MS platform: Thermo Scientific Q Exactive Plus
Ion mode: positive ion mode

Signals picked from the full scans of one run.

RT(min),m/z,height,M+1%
9.73,489.9554,5.5e5,62
9.73,482.6185,4.4e5,86
9.73,476.9430,4.4e5,80
9.76,775.4837,1.3e6,81
9.76,291.1702,9.2e5,18
9.78,582.8501,2.3e6,58
9.78,574.3370,1.3e6,54
9.78,455.3516,8.6e5,31
9.78,325.1128,5.1e5,-
9.78,450.2959,4.3e5,-
9.79,507.3096,2.3e6,83
9.79,501.6340,2.1e6,76
9.79,576.3401,1.7e6,51
9.79,495.9586,1.6e6,74
9.79,760.4603,6.5e5,76
9.79,567.8270,5.5e5,63
9.80,502.9692,1.3e6,71
9.80,510.3060,6.3e5,-
9.82,756.4003,3.6e6,37
9.82,739.3738,5.2e5,35
9.82,491.6181,4.9e5,60
9.82,497.2936,4.5e5,68
9.82,504.6307,4.0e5,73
9.83,797.4968,1.3e6,80
9.83,84.0809,1.2e6,-
9.84,429.2567,9.6e5,38
9.84,726.3534,6.8e5,34
9.84,460.2901,6.7e5,22
9.84,432.1862,5.7e5,21
9.86,516.3097,2.0e6,77
9.86,604.8632,2.0e6,57
9.86,596.3498,1.1e6,54
9.86,782.4733,6.0e5,79
9.87,414.2999,2.4e6,29
9.87,521.9848,2.3e6,73
9.87,510.6339,1.3e6,81
9.88,517.6444,1.6e6,67
9.88,598.3530,1.5e6,63
9.88,365.2043,1.1e6,33
9.88,524.9810,6.5e5,-
9.88,589.8397,5.9e5,47
9.88,519.3061,4.8e5,73
9.88,356.6909,4.8e5,39
9.88,511.9689,4.8e5,78
9.88,506.2932,4.5e5,86
9.90,535.3247,3.7e6,82
9.90,442.3159,5.8e5,-
9.90,409.2304,5.5e5,37
9.91,819.5095,1.0e6,89
9.91,434.2567,4.2e5,28
9.92,800.4261,3.2e6,41
9.92,588.3735,4.7e5,-
9.92,804.4862,4.6e5,96
9.92,452.3114,4.2e5,24
9.94,536.6600,2.4e6,70
9.94,530.9845,2.1e6,73
9.94,525.3094,1.7e6,71
9.94,532.3196,1.4e6,78
9.94,618.3629,9.4e5,54
9.94,783.3997,4.6e5,40
9.94,373.2734,4.6e5,-
9.95,626.8761,1.6e6,66
9.95,429.6046,1.2e6,68
9.95,770.3795,5.8e5,45
9.95,526.6442,5.6e5,76
9.95,293.1956,5.3e5,17
9.95,539.6564,5.3e5,-
9.95,423.9289,4.7e5,64
9.96,549.9999,3.3e6,80
9.96,451.2694,9.1e5,47
9.96,841.5228,6.6e5,78
9.96,520.9684,5.7e5,56
9.98,620.3661,1.4e6,56
9.98,653.4001,5.7e5,41
9.98,611.8530,5.5e5,46
9.99,539.9853,1.3e6,81
9.99,476.2120,6.3e5,28
9.99,826.4994,4.1e5,78
10.00,551.3353,1.9e6,72
10.00,545.6598,1.7e6,75
10.00,387.2172,1.2e6,42
10.00,378.7040,5.4e5,39
10.02,546.9949,1.3e6,75
10.02,554.3321,4.5e5,-
10.02,548.6566,4.0e5,72
10.03,564.6757,3.2e6,80
10.03,657.4025,2.9e6,59
10.03,431.2434,2.6e6,41
10.03,444.2799,2.4e6,63
10.03,422.7301,1.4e6,35
10.03,648.8893,1.2e6,67
10.03,244.1184,9.8e5,24
10.03,438.6045,9.0e5,57
10.03,640.3759,7.3e5,62
10.03,428.0154,6.7e5,35
10.03,863.5360,5.4e5,97
10.03,541.3191,5.0e5,69
10.03,535.6436,5.0e5,70
10.03,432.9289,4.7e5,71
10.03,424.0096,4.7e5,-
